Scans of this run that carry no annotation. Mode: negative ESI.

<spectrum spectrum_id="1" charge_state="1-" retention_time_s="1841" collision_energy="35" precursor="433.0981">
<m_z>125.055 149.907 150.993 166.914 167.925 169.012 179.004 223.070 239.072 257.040 283.087 301.110 338.129 389.219 415.168 416.199</m_z>
<relInt>295 521 263 661 2727 671 357 239 1340 2026 1136 9999 240 765 6860 225</relInt>
</spectrum>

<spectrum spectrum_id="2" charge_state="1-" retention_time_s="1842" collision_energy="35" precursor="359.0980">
<m_z>313.078 340.927</m_z>
<relInt>9999 216</relInt>
</spectrum>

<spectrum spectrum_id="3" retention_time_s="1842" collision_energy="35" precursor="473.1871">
<m_z>427.278</m_z>
<relInt>9999</relInt>
</spectrum>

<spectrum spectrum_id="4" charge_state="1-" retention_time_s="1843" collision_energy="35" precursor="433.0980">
<m_z>125.048 148.993 149.970 151.014 167.025 168.022 169.008 179.015 223.113 239.116 257.160 283.151 301.117 371.085 389.273 415.192</m_z>
<relInt>227 229 799 210 805 2539 482 523 576 1242 1504 734 9999 246 503 5458</relInt>
</spectrum>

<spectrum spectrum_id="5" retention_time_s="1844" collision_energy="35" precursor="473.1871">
<m_z>427.271 429.199</m_z>
<relInt>9999 208</relInt>
</spectrum>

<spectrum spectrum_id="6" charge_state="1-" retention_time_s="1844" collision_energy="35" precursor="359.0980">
<m_z>197.064 238.959 313.016 341.103</m_z>
<relInt>249 296 9999 256</relInt>
</spectrum>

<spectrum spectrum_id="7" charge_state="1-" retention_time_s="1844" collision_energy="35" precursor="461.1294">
<m_z>166.999 193.096 337.124 355.188</m_z>
<relInt>785 1653 5937 9999</relInt>
</spectrum>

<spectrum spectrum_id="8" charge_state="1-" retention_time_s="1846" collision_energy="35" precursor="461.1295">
<m_z>167.012 193.015 337.106 355.080</m_z>
<relInt>511 1352 6381 9999</relInt>
</spectrum>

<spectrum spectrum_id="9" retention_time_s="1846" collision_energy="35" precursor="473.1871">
<m_z>427.202</m_z>
<relInt>9999</relInt>
</spectrum>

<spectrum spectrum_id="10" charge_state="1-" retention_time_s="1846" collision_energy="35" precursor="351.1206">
<m_z>127.121 137.987 152.108 168.062 171.176 189.030 196.210 224.109 231.143 259.217 261.158 271.242 277.195 289.171 291.142 303.288 306.920 315.137 321.272 333.098</m_z>
<relInt>254 9999 264 555 236 7060 260 350 1099 3076 3064 217 9286 4118 9779 794 1382 752 2375 2541</relInt>
</spectrum>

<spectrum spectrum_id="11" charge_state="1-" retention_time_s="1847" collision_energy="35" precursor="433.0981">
<m_z>125.027 149.159 150.063 150.973 166.971 167.973 168.998 179.035 223.035 239.135 240.153 257.070 258.175 283.068 284.174 299.242 301.101 302.199 343.208 371.193 389.185 390.200 415.168 416.176</m_z>
<relInt>553 351 684 310 771 2956 1247 474 406 1005 261 2325 417 1013 314 226 9999 2563 241 248 490 272 5854 2054</relInt>
</spectrum>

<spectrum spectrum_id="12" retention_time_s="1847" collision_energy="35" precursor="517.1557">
<m_z>145.919 161.121 164.030 174.962 179.171 205.123 217.072 219.214 258.764 271.918 277.087 302.282 305.150 318.977 319.937 337.264 339.940 354.256 355.102 388.340 397.109 421.204 434.979 471.137 473.233 481.072 499.341</m_z>
<relInt>430 796 1948 438 9999 200 359 204 601 285 1060 213 294 951 283 1701 338 301 294 260 270 367 272 1083 618 413 529</relInt>
</spectrum>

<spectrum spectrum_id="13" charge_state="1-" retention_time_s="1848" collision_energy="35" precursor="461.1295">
<m_z>193.009 337.171 355.170</m_z>
<relInt>1406 6108 9999</relInt>
</spectrum>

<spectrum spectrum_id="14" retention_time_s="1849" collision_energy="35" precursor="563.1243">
<m_z>225.110 411.364 421.200 516.943 519.249 545.297</m_z>
<relInt>285 202 214 205 9999 433</relInt>
</spectrum>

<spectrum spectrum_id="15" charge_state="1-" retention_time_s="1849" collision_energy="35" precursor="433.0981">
<m_z>125.021 148.994 149.950 150.970 167.006 167.985 168.980 179.059 223.131 239.155 240.140 257.147 258.185 283.110 301.123 302.207 389.245 415.180 416.272</m_z>
<relInt>361 201 792 220 758 2468 985 429 419 1011 212 2173 348 865 9999 1882 756 5297 2192</relInt>
</spectrum>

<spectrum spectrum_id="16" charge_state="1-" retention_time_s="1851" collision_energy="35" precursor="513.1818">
<m_z>189.093 261.068 291.087 351.186 375.129</m_z>
<relInt>1389 500 2416 9999 319</relInt>
</spectrum>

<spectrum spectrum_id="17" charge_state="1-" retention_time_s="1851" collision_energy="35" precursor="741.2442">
<m_z>328.133 330.159 411.407 412.190 427.405 566.062 567.203 579.186 583.113 589.414 609.317 619.382 620.206 661.529 672.290 676.526 698.420 724.104 725.393 727.798</m_z>
<relInt>2685 3479 8061 6835 4499 3081 3120 2571 1305 3130 2822 8251 1019 2820 2323 1439 9999 4155 1438 6005</relInt>
</spectrum>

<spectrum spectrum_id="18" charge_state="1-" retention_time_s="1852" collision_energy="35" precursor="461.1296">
<m_z>193.119 194.103 337.150 338.129 355.121 356.186</m_z>
<relInt>1142 240 5092 1711 9999 2339</relInt>
</spectrum>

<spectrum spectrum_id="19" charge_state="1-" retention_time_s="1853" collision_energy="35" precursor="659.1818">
<m_z>329.179 497.051</m_z>
<relInt>9999 205</relInt>
</spectrum>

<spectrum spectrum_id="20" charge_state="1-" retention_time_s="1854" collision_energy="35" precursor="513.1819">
<m_z>189.105 231.214 261.018 291.215 351.173 375.183 467.163 495.210</m_z>
<relInt>1625 483 303 1988 9999 989 483 268</relInt>
</spectrum>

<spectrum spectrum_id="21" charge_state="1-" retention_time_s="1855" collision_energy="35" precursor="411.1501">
<m_z>117.150 128.927 146.829 156.942 160.922 168.963 173.070 174.994 217.181 235.045 274.976 293.329 331.238 337.089 349.148 351.160 365.318 375.330 393.282</m_z>
<relInt>230 522 283 1022 2949 427 320 4619 410 9779 215 619 276 211 1804 5761 330 394 9999</relInt>
</spectrum>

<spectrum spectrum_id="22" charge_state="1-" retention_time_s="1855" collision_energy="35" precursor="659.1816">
<m_z>329.178</m_z>
<relInt>9999</relInt>
</spectrum>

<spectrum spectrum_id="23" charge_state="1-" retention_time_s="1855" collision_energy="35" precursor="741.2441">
<m_z>258.131 279.216 295.184 313.155 409.040 411.334 427.241 492.122 561.050 608.283 620.215 633.298 655.432 696.285 697.362 723.313 726.271</m_z>
<relInt>204 266 403 324 254 4018 9999 1200 904 919 456 578 1371 1379 3278 892 551</relInt>
</spectrum>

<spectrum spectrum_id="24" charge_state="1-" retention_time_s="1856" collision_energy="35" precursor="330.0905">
<m_z>151.895 152.929 167.028 168.047 286.044</m_z>
<relInt>253 343 9023 9999 232</relInt>
</spectrum>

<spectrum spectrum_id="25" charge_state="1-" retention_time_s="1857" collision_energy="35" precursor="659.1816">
<m_z>329.103</m_z>
<relInt>9999</relInt>
</spectrum>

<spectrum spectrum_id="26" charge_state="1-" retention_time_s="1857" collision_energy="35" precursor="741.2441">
<m_z>295.178 329.302 381.304 411.263 427.305 492.920 521.500 565.018 566.098 579.109 612.145 659.103 697.315 722.460 723.664</m_z>
<relInt>911 1001 621 3186 9999 464 250 207 207 381 676 327 336 677 784</relInt>
</spectrum>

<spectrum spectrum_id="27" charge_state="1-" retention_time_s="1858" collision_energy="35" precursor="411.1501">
<m_z>128.910 156.929 158.204 159.061 160.968 161.976 174.997 175.970 235.081 236.224 242.805 276.158 279.122 293.272 294.200 306.047 332.192 335.248 337.105 349.270 350.327 351.173 352.232 366.278 367.321 368.245 375.214 393.228 394.281</m_z>
<relInt>354 1776 283 265 2419 336 3864 958 9999 2966 206 296 426 653 516 601 372 588 377 2610 1269 4328 3371 230 871 445 2026 5790 3667</relInt>
</spectrum>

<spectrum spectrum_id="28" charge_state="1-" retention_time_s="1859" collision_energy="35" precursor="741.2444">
<m_z>295.162 312.875 329.406 411.333 427.290 435.275 657.350 695.308 696.686 697.486 713.737 723.127</m_z>
<relInt>821 640 240 723 9999 262 216 236 298 615 467 284</relInt>
</spectrum>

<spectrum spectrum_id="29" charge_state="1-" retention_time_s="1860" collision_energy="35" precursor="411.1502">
<m_z>128.934 142.993 157.003 158.976 161.045 162.004 168.986 173.042 174.981 175.899 235.091 236.104 275.261 293.259 331.358 337.290 349.139 350.185 351.168 352.244 375.131 376.294 393.166 394.199</m_z>
<relInt>474 363 1761 404 2042 308 200 204 4624 476 9999 1155 671 771 364 232 2115 857 6054 1166 857 202 9691 2428</relInt>
</spectrum>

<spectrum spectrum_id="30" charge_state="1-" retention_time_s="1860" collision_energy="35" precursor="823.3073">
<m_z>293.062 411.234 450.528 465.237 507.196 509.201 540.181 541.250 611.467 763.428 777.132 793.292</m_z>
<relInt>397 9999 314 277 257 316 314 330 209 554 203 494</relInt>
</spectrum>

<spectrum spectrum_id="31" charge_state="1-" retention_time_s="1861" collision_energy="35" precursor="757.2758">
<m_z>295.297 329.083 331.307 427.213 595.046 711.283</m_z>
<relInt>343 6410 245 9999 207 486</relInt>
</spectrum>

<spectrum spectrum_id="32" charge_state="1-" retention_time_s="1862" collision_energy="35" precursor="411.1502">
<m_z>129.043 130.978 156.945 159.004 161.025 174.953 217.094 235.079 236.196 275.120 276.112 277.290 279.145 293.139 331.166 349.296 350.214 351.165 352.212 375.289 393.230 394.245</m_z>
<relInt>480 277 1899 270 2169 4128 236 9999 1315 380 270 225 212 848 215 2932 763 5073 1554 821 8344 2163</relInt>
</spectrum>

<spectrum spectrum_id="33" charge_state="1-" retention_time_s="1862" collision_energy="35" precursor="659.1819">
<m_z>312.315 329.107 330.229 386.869 413.352 443.329 451.452 467.280 492.268 497.357 570.258 580.503 582.781 614.172 616.018 622.115 641.414 643.005</m_z>
<relInt>203 9999 7978 422 393 289 440 265 431 252 690 480 421 1407 292 396 722 463</relInt>
</spectrum>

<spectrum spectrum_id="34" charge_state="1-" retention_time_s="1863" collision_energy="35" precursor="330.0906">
<m_z>123.961 167.002 167.972</m_z>
<relInt>266 7904 9999</relInt>
</spectrum>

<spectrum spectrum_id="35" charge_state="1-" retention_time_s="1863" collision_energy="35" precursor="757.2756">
<m_z>295.184 329.138 427.365 439.247 589.229 593.481 594.783 596.043 689.078 711.424 721.231 739.242</m_z>
<relInt>303 4321 9999 234 338 433 280 205 218 221 215 1016</relInt>
</spectrum>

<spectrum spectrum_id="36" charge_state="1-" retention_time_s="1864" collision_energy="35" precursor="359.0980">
<m_z>313.076</m_z>
<relInt>9999</relInt>
</spectrum>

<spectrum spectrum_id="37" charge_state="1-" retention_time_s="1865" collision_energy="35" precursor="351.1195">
<m_z>123.004 138.004 168.026 181.966 189.057 196.167 224.176 231.110 259.193 261.063 264.012 271.275 277.061 289.143 291.149 303.139 305.073 307.112 315.213 321.233 333.144</m_z>
<relInt>453 9999 625 294 2715 337 554 263 3635 1650 203 204 9994 5483 5610 829 263 1701 740 2661 3039</relInt>
</spectrum>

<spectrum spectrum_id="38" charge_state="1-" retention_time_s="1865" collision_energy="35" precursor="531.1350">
<m_z>177.980 193.087 337.192</m_z>
<relInt>679 9999 243</relInt>
</spectrum>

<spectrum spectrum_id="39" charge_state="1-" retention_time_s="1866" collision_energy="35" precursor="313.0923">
<m_z>107.075 150.993 160.982 175.046 193.007 295.150</m_z>
<relInt>211 9999 635 301 208 245</relInt>
</spectrum>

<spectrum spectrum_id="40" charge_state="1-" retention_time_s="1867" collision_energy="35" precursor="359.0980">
<m_z>313.057</m_z>
<relInt>9999</relInt>
</spectrum>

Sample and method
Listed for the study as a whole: Petroselinum crispum, blank sample
MS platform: LTQ-FT (Thermo Fisher Scientific)
Sample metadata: tissue: root; treatment: cultivation shelf grown, 34S labeled; cultivar: Paramount
Dataset: LC-MS analysis of parsley
Repository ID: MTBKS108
